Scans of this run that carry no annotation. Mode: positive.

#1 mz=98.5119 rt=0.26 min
97.0070	14%;
96.0457	27%;
94.9525	16%;
90.9502	100%;
78.9974	41%;
56.9650	29%;
48.0082	13%

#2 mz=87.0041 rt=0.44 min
87.0032	67%;
72.9373	100%

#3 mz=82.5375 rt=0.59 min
81.0276	27%;
79.0042	44%;
78.0102	29%;
77.0101	91%;
71.0272	40%;
60.0426	49%;
59.9973	44%;
59.0066	24%;
58.9976	51%;
56.9650	100%;
55.9369	71%;
46.9901	22%

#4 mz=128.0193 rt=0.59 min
125.9462	4%;
125.0116	11%;
124.0121	10%;
123.0136	100%;
120.0330	5%;
119.0359	11%;
118.0344	33%;
108.9577	4%;
105.0098	6%;
105.0028	17%;
100.0221	6%;
97.0076	12%;
95.0160	4%;
86.9918	6%;
84.9583	7%;
82.0643	7%;
82.0196	4%;
82.0130	6%;
75.9488	6%;
71.9517	6%;
56.9646	10%;
55.9343	11%

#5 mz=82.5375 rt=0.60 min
81.0289	17%;
80.0356	42%;
79.0198	12%;
79.0126	19%;
79.0048	21%;
77.0079	100%;
75.9351	27%;
72.0290	23%;
71.0301	25%;
67.9978	12%;
59.9987	15%;
58.9969	55%;
58.9342	24%;
58.0141	17%;
56.9647	53%

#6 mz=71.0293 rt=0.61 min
71.0297	23%;
68.5273	36%;
68.5174	7%;
62.9109	6%;
61.0020	8%;
59.5217	13%;
58.9975	100%;
57.2831	12%;
54.0363	15%;
49.9871	5%

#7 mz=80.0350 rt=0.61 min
77.0101	100%;
71.0284	11%;
70.0120	15%;
61.0028	36%;
58.9970	14%;
56.9641	34%;
45.0298	61%

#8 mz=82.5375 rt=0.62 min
81.0331	35%;
80.0948	42%;
80.0338	54%;
79.0062	24%;
78.0098	12%;
77.0094	100%;
76.9404	12%;
76.0637	24%;
74.9829	11%;
74.9268	14%;
71.9503	20%;
71.0297	12%;
58.9981	71%;
58.9343	27%;
56.9647	66%

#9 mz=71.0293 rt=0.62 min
71.0285	35%;
68.5261	47%;
68.0226	9%;
62.0258	16%;
61.1116	10%;
59.5238	8%;
58.9982	100%;
55.9334	29%;
54.0346	13%;
49.9829	19%

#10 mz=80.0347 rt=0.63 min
78.0109	45%;
77.0189	40%;
77.0082	60%;
74.9768	64%;
56.9634	100%

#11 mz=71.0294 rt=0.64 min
71.0287	46%;
68.5265	10%;
62.0235	19%;
58.9980	100%;
52.7456	9%

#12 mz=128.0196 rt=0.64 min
128.0206	6%;
125.0180	3%;
125.0103	5%;
124.0224	7%;
124.0139	10%;
123.0141	100%;
120.9816	6%;
120.0339	5%;
119.0374	9%;
118.0353	30%;
106.9975	3%;
105.0032	26%;
102.9691	3%;
102.9439	3%;
100.0251	4%;
99.1271	3%;
95.0508	2%;
86.9926	5%;
84.9598	4%;
82.0115	4%;
71.9510	3%;
70.0641	3%

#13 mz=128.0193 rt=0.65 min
125.0125	7%;
124.0142	12%;
123.0894	4%;
123.0133	100%;
120.9850	6%;
120.0303	7%;
119.0383	12%;
118.0352	31%;
107.9751	7%;
105.0035	17%;
100.0234	12%;
86.9943	10%;
84.9596	2%;
84.0820	3%;
80.0493	2%;
75.9349	2%;
72.0824	9%;
69.0702	2%;
59.0678	5%;
58.9321	6%;
55.9347	4%

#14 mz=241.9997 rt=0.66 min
221.9786	3%;
220.9806	10%;
219.9848	4%;
218.9834	21%;
191.9868	6%;
190.9892	8%;
174.9462	2%;
174.9360	7%;
169.0955	3%;
164.9923	2%;
163.9924	9%;
162.9922	7%;
156.9660	3%;
155.0076	4%;
153.0117	6%;
139.0367	5%;
134.9967	4%;
108.9623	3%;
108.9487	9%;
106.9508	100%;
90.9768	11%;
82.9838	3%

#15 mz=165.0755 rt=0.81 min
163.1154	13%;
148.0738	13%;
129.0549	12%;
121.0685	8%;
120.0810	49%;
111.0453	39%;
108.0673	10%;
103.0554	30%;
103.0371	11%;
99.0439	54%;
85.0286	100%;
83.0488	50%;
81.0346	19%;
79.0213	12%;
75.0448	9%;
73.0291	10%;
69.0333	72%;
61.0282	21%;
57.0336	50%;
55.0551	33%;
55.0176	16%;
45.0336	29%

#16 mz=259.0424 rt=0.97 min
259.0428	100%;
199.0217	29%;
198.0376	25%;
197.9030	29%;
195.0944	26%;
187.1003	26%;
180.0276	28%;
169.0493	28%;
153.0161	26%;
144.0163	24%;
141.0598	46%;
141.0535	50%;
139.0523	31%;
123.0537	25%;
123.0440	41%;
122.0606	27%;
113.0607	40%;
112.0801	38%;
95.0490	41%;
84.0450	50%;
81.0336	25%;
71.0164	29%

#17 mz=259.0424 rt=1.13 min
259.0450	100%;
257.0620	23%;
244.1140	14%;
238.9368	18%;
235.9476	26%;
216.0432	12%;
213.9664	22%;
213.0152	15%;
198.9996	33%;
194.7966	16%;
193.9474	18%;
193.0221	15%;
185.0698	18%;
160.9659	13%;
160.0433	21%;
144.0143	28%;
139.0463	19%;
138.0896	13%;
136.9601	13%;
114.0576	21%;
107.0906	16%;
95.0679	20%

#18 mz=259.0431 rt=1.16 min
259.0427	100%;
257.2667	29%;
253.0244	25%;
240.0401	23%;
213.0998	33%;
211.0926	39%;
199.0227	32%;
198.9821	27%;
188.9272	23%;
183.0887	23%;
168.0862	25%;
168.0247	39%;
159.1093	28%;
139.0179	22%;
136.9552	21%;
134.0227	26%;
131.1051	21%;
127.0375	22%;
118.0761	23%;
96.0455	32%;
94.0272	23%;
90.9382	41%

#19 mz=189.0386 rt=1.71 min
154.9630	76%;
153.9629	66%;
153.9557	28%;
143.9026	20%;
132.9887	39%;
131.9744	50%;
128.0418	21%;
127.0395	56%;
126.9699	43%;
123.9443	31%;
118.9413	29%;
116.9638	19%;
115.0372	100%;
113.0260	31%;
109.0263	31%;
108.9570	41%;
90.9464	45%;
86.0984	18%;
72.9354	23%;
68.9975	22%;
67.0157	23%;
55.9347	22%

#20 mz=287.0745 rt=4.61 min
287.0724	36%;
265.9082	17%;
263.9090	32%;
256.0608	14%;
255.0467	100%;
225.0462	20%;
224.0377	19%;
212.1699	13%;
203.9481	18%;
187.1484	12%;
178.0941	12%;
167.9819	15%;
159.0919	21%;
135.0771	14%;
126.9701	16%;
120.9829	17%;
110.0725	14%;
109.0680	16%;
102.9450	11%;
97.0659	12%;
81.0732	17%;
69.0717	17%

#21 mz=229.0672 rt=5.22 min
204.9655	31%;
195.9220	22%;
181.9508	100%;
181.0963	45%;
154.9661	23%;
153.9543	23%;
146.9615	41%;
145.9269	18%;
143.0343	18%;
128.9540	17%;
128.9468	22%;
125.9610	25%;
125.0733	29%;
123.9475	51%;
115.0402	29%;
108.9574	25%;
105.9358	17%;
98.1007	18%;
98.0618	19%;
90.9470	25%;
81.0693	17%;
68.9922	24%

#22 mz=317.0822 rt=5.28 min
317.0862	31%;
285.0652	70%;
281.8286	22%;
278.9441	12%;
272.8904	17%;
271.0923	15%;
236.1179	12%;
236.0121	13%;
214.0215	17%;
211.0255	100%;
205.1636	13%;
191.0462	12%;
189.1030	23%;
187.0260	18%;
183.0297	13%;
182.0163	11%;
169.0092	38%;
167.0291	14%;
141.0158	16%;
139.0369	27%;
119.0468	12%;
69.0682	12%

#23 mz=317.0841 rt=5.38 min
317.0829	29%;
286.0603	5%;
285.0576	38%;
229.0316	2%;
212.0263	11%;
211.0213	100%;
210.9960	2%;
169.0104	27%;
168.9459	2%;
167.0313	5%;
141.0158	10%;
139.0369	19%;
97.0260	4%

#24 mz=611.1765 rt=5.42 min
318.0870	9%;
317.0849	100%;
285.0581	18%;
211.0205	15%;
169.0103	6%

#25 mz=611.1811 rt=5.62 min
319.0887	2%;
318.0890	9%;
317.0848	100%;
286.0665	2%;
285.0571	20%;
212.0286	2%;
211.0207	13%;
141.0134	2%;
139.0384	2%

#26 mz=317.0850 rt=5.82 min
317.0824	20%;
315.0768	5%;
286.0604	7%;
285.0595	30%;
254.0940	6%;
252.8989	5%;
241.0674	5%;
234.9880	5%;
231.0608	5%;
212.0317	11%;
211.0204	100%;
210.9780	7%;
199.0723	5%;
192.9783	8%;
169.0107	12%;
167.0394	8%;
167.0281	5%;
161.0438	5%;
159.0673	5%;
141.0149	17%;
139.0363	7%;
109.0952	5%

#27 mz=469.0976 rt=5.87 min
419.0629	62%;
373.0642	23%;
373.0526	16%;
369.0224	19%;
353.0494	21%;
343.0623	17%;
343.0486	27%;
341.0259	23%;
335.0403	21%;
313.0437	20%;
285.0368	16%;
279.0465	21%;
269.0486	15%;
259.0222	30%;
233.0505	16%;
231.0282	24%;
224.0116	15%;
211.0259	15%;
205.0479	18%;
201.0183	15%;
143.0318	24%;
111.0086	100%

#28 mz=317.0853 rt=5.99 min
286.1060	9%;
286.0709	11%;
285.0641	28%;
285.0540	39%;
253.0464	9%;
231.1465	10%;
212.0348	17%;
212.0241	9%;
211.0197	100%;
202.0719	7%;
185.1341	9%;
183.0174	9%;
169.0134	21%;
161.9941	9%;
149.9365	8%;
143.0316	9%;
142.0208	8%;
141.0152	15%;
139.0379	10%;
138.9242	9%;
94.0666	7%;
81.0725	9%

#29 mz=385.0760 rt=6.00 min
352.8877	30%;
332.0630	22%;
325.0843	38%;
325.0644	48%;
325.0531	55%;
321.0235	26%;
296.0564	25%;
294.0361	26%;
293.0336	100%;
287.1506	34%;
279.0706	28%;
266.0527	23%;
265.0313	41%;
237.0445	25%;
205.0150	43%;
194.9474	22%;
193.0518	46%;
187.0680	32%;
177.0177	35%;
163.1025	29%;
134.1110	23%;
128.1095	24%

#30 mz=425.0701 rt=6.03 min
425.0741	100%;
408.0564	10%;
407.0550	30%;
365.0580	9%;
365.0421	23%;
362.8332	10%;
353.0506	15%;
337.0555	24%;
319.0382	10%;
308.9721	9%;
302.9923	11%;
295.0403	8%;
288.0184	14%;
277.0291	16%;
264.1381	10%;
244.9855	9%;
243.0803	9%;
220.9160	10%;
184.9867	8%;
167.0451	10%;
135.9780	10%;
133.9682	9%

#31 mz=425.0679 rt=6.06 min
425.0732	100%;
408.0717	21%;
407.0717	15%;
365.0567	26%;
347.0468	10%;
337.0566	18%;
319.0645	12%;
317.0597	8%;
301.0654	9%;
297.0853	17%;
279.0259	22%;
277.0325	17%;
262.0020	9%;
261.0369	10%;
240.1076	11%;
226.1076	9%;
223.1052	14%;
219.0339	13%;
213.1319	12%;
193.0518	12%;
133.9932	14%;
116.9680	9%

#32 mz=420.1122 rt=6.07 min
385.0742	41%;
353.0603	59%;
326.0556	33%;
325.0578	100%;
321.0251	29%;
306.0111	19%;
293.0435	40%;
293.0280	56%;
283.0468	39%;
279.0445	22%;
269.0423	20%;
265.0627	18%;
265.0390	41%;
261.0000	45%;
237.0426	52%;
223.0223	31%;
209.0473	42%;
207.0334	22%;
206.0158	18%;
205.0217	16%;
194.0608	20%;
145.0501	16%

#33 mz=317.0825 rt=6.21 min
299.1027	13%;
285.0546	41%;
272.9260	16%;
272.1794	10%;
257.0356	10%;
239.0516	11%;
237.0700	10%;
229.0326	13%;
227.1466	10%;
225.0442	11%;
211.0202	100%;
210.1332	10%;
191.0330	10%;
185.0367	10%;
169.0479	10%;
169.0084	11%;
141.0233	13%;
141.0154	18%;
139.0373	20%;
123.0473	9%;
96.0797	10%;
79.0559	17%

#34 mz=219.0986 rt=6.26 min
219.1007	100%;
213.9615	23%;
208.9358	20%;
203.1314	18%;
194.9807	18%;
194.9389	16%;
191.0164	21%;
180.0138	16%;
174.9629	12%;
174.0986	27%;
166.9950	13%;
164.9283	18%;
153.9362	21%;
153.0262	12%;
152.0250	13%;
138.9880	25%;
135.0025	13%;
131.0887	12%;
116.0411	14%;
108.9606	14%;
105.9343	18%;
84.0840	21%

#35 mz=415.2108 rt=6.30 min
398.9770	4%;
371.2515	3%;
359.0424	6%;
356.0542	3%;
315.0599	3%;
303.1012	3%;
296.0719	4%;
276.0359	3%;
260.1272	6%;
242.9581	3%;
237.1077	22%;
231.8771	4%;
220.1073	15%;
219.1813	5%;
219.0993	100%;
192.0266	4%;
183.0342	5%;
179.1136	3%;
128.0672	4%;
119.0834	3%;
110.1058	4%;
95.0157	3%

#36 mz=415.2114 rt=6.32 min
413.2934	4%;
349.0536	5%;
333.0200	6%;
326.0069	5%;
319.8641	4%;
279.1172	4%;
238.1111	4%;
237.1077	35%;
220.9875	4%;
220.9038	4%;
220.1207	16%;
220.1026	29%;
219.0991	100%;
219.0018	4%;
207.0696	6%;
205.0218	5%;
193.0389	4%;
186.9440	5%;
165.8140	5%;
161.0921	4%;
160.0826	4%;
145.0518	5%

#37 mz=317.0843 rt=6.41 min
317.0818	54%;
315.2237	17%;
286.0705	17%;
285.0608	71%;
284.9174	17%;
272.1531	15%;
270.0599	18%;
257.0710	29%;
242.0778	19%;
242.0637	24%;
225.1359	15%;
224.0571	28%;
222.8845	19%;
214.0076	18%;
212.0234	23%;
211.0220	100%;
177.9806	16%;
169.0107	35%;
167.0308	17%;
160.8827	20%;
144.0834	22%;
121.1026	23%

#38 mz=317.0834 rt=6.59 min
293.9735	17%;
290.8654	13%;
286.0685	17%;
285.0608	37%;
271.8660	13%;
263.0552	20%;
226.0381	15%;
221.0330	21%;
215.9742	17%;
212.0352	30%;
212.0255	17%;
211.0276	100%;
202.0962	14%;
196.1173	18%;
196.0581	20%;
191.1026	16%;
175.0072	24%;
173.0084	24%;
157.0998	23%;
134.0184	32%;
95.0488	13%;
92.0612	17%

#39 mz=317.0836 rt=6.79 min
317.0840	39%;
287.0759	19%;
286.0603	27%;
285.0530	34%;
274.2582	29%;
257.0275	18%;
256.9927	18%;
244.9803	18%;
216.9143	20%;
212.0229	19%;
211.0204	100%;
209.0356	42%;
199.0417	22%;
167.0397	28%;
159.1252	21%;
142.0167	20%;
139.0362	17%;
136.9402	41%;
136.0456	23%;
131.0659	21%;
102.0977	16%;
99.0463	30%

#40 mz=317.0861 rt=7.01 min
317.0876	41%;
286.0542	21%;
285.0728	27%;
285.0544	51%;
252.0632	26%;
245.1312	21%;
232.0788	34%;
225.1143	45%;
218.9677	24%;
211.0202	100%;
210.1015	27%;
197.0605	22%;
194.0886	21%;
184.0670	21%;
174.7904	23%;
169.0130	23%;
168.9990	29%;
166.0883	38%;
162.0474	20%;
161.0534	19%;
145.0809	42%;
130.0669	18%

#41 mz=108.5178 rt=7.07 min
107.0115	9%;
106.0167	16%;
99.9501	30%;
97.9521	9%;
97.0087	7%;
96.0101	60%;
95.0103	11%;
94.0104	9%;
92.9475	9%;
90.9465	41%;
88.9511	11%;
88.0055	12%;
87.0041	100%;
86.0056	8%;
81.9400	8%;
79.0523	10%;
72.9360	18%;
57.9342	9%;
55.9406	10%;
55.9343	12%

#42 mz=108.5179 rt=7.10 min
106.9616	9%;
106.0174	23%;
105.0610	8%;
105.0426	15%;
99.9450	8%;
97.9858	8%;
97.0098	19%;
97.0014	12%;
96.0092	40%;
92.9855	21%;
90.9489	48%;
87.0038	100%;
86.9836	12%;
72.9352	12%

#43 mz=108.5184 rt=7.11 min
106.0173	5%;
99.9479	7%;
97.9505	4%;
97.0116	21%;
96.0091	35%;
90.9486	8%;
90.9053	6%;
87.0038	100%;
81.9377	15%;
73.9467	3%;
72.9364	6%;
67.0404	4%;
55.9357	17%;
53.9382	4%

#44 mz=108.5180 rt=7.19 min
106.9642	12%;
106.0149	28%;
99.9498	44%;
97.9323	10%;
97.0074	40%;
96.0106	89%;
92.9494	15%;
90.9483	61%;
88.1065	15%;
88.0014	29%;
87.0037	100%;
81.9367	32%;
77.9965	26%;
77.0388	11%;
75.0096	9%;
72.9365	28%;
57.9329	10%;
55.9348	17%

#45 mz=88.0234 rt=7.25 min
72.9392	100%;
71.9297	46%;
67.9365	23%;
57.9357	28%;
55.9353	62%;
53.9392	44%

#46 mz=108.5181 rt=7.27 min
106.9601	8%;
105.0151	7%;
105.0072	12%;
101.9481	5%;
99.9476	22%;
97.0142	20%;
96.0095	37%;
95.0121	5%;
91.0592	9%;
90.9546	8%;
90.9475	23%;
88.0034	5%;
87.0037	100%;
86.0059	13%;
82.0688	5%;
79.0532	6%;
72.9340	6%;
56.9654	7%;
55.9363	20%

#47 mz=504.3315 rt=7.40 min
504.3354	57%;
487.3452	2%;
487.3247	3%;
486.3276	7%;
468.3295	2%;
430.3333	3%;
235.1399	2%;
151.1303	2%;
111.1009	7%;
110.0966	100%;
93.0708	3%;
81.0713	2%;
81.0331	2%

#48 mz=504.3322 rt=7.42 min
504.3300	56%;
487.3300	4%;
486.3203	10%;
476.3312	2%;
430.3472	7%;
346.2896	2%;
150.1263	3%;
133.1034	3%;
111.1001	8%;
110.0968	100%;
109.0638	3%;
95.0848	2%

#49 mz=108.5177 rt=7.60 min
106.9661	10%;
106.0173	6%;
105.9366	4%;
105.0154	4%;
100.9469	8%;
99.9470	12%;
97.0090	31%;
96.0094	48%;
95.0102	5%;
93.9627	5%;
91.9516	10%;
91.0523	6%;
90.9472	19%;
87.0040	100%;
86.0079	6%;
85.0010	4%;
81.9412	7%;
72.9380	11%;
71.9322	7%;
56.9655	8%;
55.9336	10%

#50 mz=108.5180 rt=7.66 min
106.0152	27%;
99.9467	7%;
98.0452	7%;
97.9521	6%;
97.9316	7%;
97.0087	33%;
96.0089	65%;
95.0466	6%;
94.0125	5%;
92.0961	7%;
90.9475	31%;
90.9384	5%;
88.9513	5%;
88.0045	7%;
87.0041	100%;
86.0075	5%;
81.9353	5%;
72.9366	10%;
60.9094	14%;
57.9352	6%;
56.9643	8%;
55.9356	14%

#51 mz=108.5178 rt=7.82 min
106.9663	19%;
106.0148	9%;
99.9479	18%;
97.0101	35%;
96.0087	45%;
90.9492	38%;
88.0244	18%;
87.0036	100%;
86.0052	15%;
81.9370	7%;
74.9971	12%;
72.9340	12%;
68.9927	7%;
57.9359	13%;
56.9669	15%

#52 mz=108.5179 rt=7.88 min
106.9657	9%;
106.0148	34%;
99.9481	18%;
97.0279	7%;
97.0092	15%;
96.0104	35%;
95.0128	4%;
90.9472	27%;
88.9517	9%;
88.0068	13%;
87.0040	100%;
72.9363	8%;
68.0025	4%;
57.9359	5%;
55.9349	10%

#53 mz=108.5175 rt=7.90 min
106.0170	6%;
99.9466	13%;
97.9516	10%;
97.0103	25%;
97.0042	11%;
96.0094	47%;
93.0286	4%;
90.9476	22%;
87.0040	100%;
82.0656	5%;
72.9373	6%;
57.9344	8%;
56.9659	14%;
55.9343	6%

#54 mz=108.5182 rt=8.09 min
106.9817	9%;
106.0179	19%;
99.9499	13%;
97.0292	5%;
97.0092	51%;
96.0093	36%;
95.9775	11%;
92.9447	5%;
90.9465	33%;
87.0037	100%;
86.0068	7%;
81.9376	13%;
80.0362	7%;
72.9376	44%;
57.9352	11%;
55.9345	13%;
55.0541	5%

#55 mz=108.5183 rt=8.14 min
106.0158	19%;
102.9561	20%;
99.9469	17%;
97.9919	8%;
97.0323	11%;
97.0143	10%;
97.0079	12%;
96.0100	62%;
95.0113	8%;
94.0113	10%;
91.0545	10%;
90.9472	41%;
89.9610	6%;
87.0043	100%;
86.0051	14%;
81.9381	23%;
78.0483	15%;
74.9946	7%;
72.9368	29%;
72.9306	7%;
57.9346	24%;
56.9657	21%

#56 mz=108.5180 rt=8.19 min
106.9624	10%;
106.0193	15%;
99.9486	8%;
99.0122	7%;
98.9605	4%;
97.9906	6%;
97.0111	32%;
96.0089	24%;
95.0127	11%;
93.9556	16%;
92.9510	4%;
92.0351	4%;
90.9503	29%;
88.0070	8%;
87.0042	100%;
86.9572	20%;
81.9347	4%;
79.9407	5%;
72.9378	5%;
68.0484	4%;
57.9344	7%;
55.9341	14%

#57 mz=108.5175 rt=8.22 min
106.0206	6%;
106.0139	13%;
99.9476	27%;
97.0278	11%;
97.0086	30%;
96.0099	31%;
90.9528	10%;
90.9467	6%;
87.0040	100%;
86.9439	6%;
86.8900	8%;
86.0069	15%;
72.9365	10%;
67.0531	8%;
60.0432	5%;
56.9644	8%;
55.9351	22%

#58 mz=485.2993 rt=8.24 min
485.3040	16%;
428.2652	5%;
427.2801	21%;
427.2668	22%;
426.2650	100%;
368.2497	6%;
367.2474	12%;
366.2488	4%;
289.1310	2%;
247.1129	2%;
243.0263	2%;
235.0891	3%;
234.0756	22%;
228.1076	3%;
206.0786	4%;
202.0591	4%;
191.1793	8%;
176.0695	9%;
175.0602	3%;
174.0531	2%;
150.0603	3%;
149.0750	3%

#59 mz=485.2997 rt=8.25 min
485.3028	17%;
428.2861	5%;
428.2723	3%;
427.2658	26%;
426.3255	2%;
426.2643	100%;
426.2166	3%;
375.1100	3%;
368.2577	3%;
367.2523	13%;
235.0876	3%;
235.0759	3%;
234.0749	14%;
231.0421	2%;
206.0801	3%;
202.0518	2%;
191.1792	8%;
190.0862	3%;
177.0740	2%;
176.0690	7%;
175.1814	2%;
175.0611	3%

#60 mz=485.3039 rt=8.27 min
485.3077	18%;
428.2980	5%;
428.2710	5%;
427.2988	7%;
427.2675	35%;
426.2629	100%;
425.2841	3%;
410.8580	3%;
368.2480	3%;
367.2612	8%;
367.2447	11%;
367.1557	3%;
366.2476	5%;
234.0764	19%;
206.0850	4%;
202.0473	6%;
191.1778	8%;
176.0714	7%;
175.0666	3%;
146.0613	4%;
121.1032	3%;
109.1016	4%

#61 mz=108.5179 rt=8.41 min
106.9628	10%;
106.0157	8%;
105.0139	7%;
105.0055	12%;
100.0542	5%;
99.9499	8%;
97.0096	35%;
96.0090	48%;
94.0116	20%;
93.9517	5%;
90.9528	22%;
90.9465	27%;
87.0045	100%;
84.9449	11%;
79.0526	8%;
72.9365	27%;
57.9335	13%;
54.9069	6%

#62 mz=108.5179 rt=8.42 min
106.0156	51%;
103.9561	7%;
99.9479	13%;
98.0097	7%;
97.9524	7%;
97.0093	67%;
96.0096	55%;
93.9558	9%;
90.9482	36%;
88.0249	8%;
87.0043	100%;
86.0072	13%;
72.9368	7%;
57.9345	13%

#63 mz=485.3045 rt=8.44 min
485.3066	10%;
427.2761	24%;
427.2626	35%;
426.2625	100%;
426.0662	4%;
425.2975	5%;
411.8392	6%;
367.2451	8%;
366.2402	5%;
236.0911	9%;
235.0807	11%;
234.0835	11%;
234.0688	7%;
225.1400	5%;
206.0817	9%;
191.1789	25%;
189.1650	5%;
176.0777	6%;
176.0689	6%;
175.0644	7%;
174.0545	5%;
108.0848	4%

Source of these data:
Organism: Dictyotales
Instrument: UHPLC-ESI-MS qTof
Preparation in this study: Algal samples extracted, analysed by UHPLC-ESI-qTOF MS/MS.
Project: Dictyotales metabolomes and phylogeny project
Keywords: Dictyotales, Biogeography, Chemotaxonomy, Phylogeny
Accession: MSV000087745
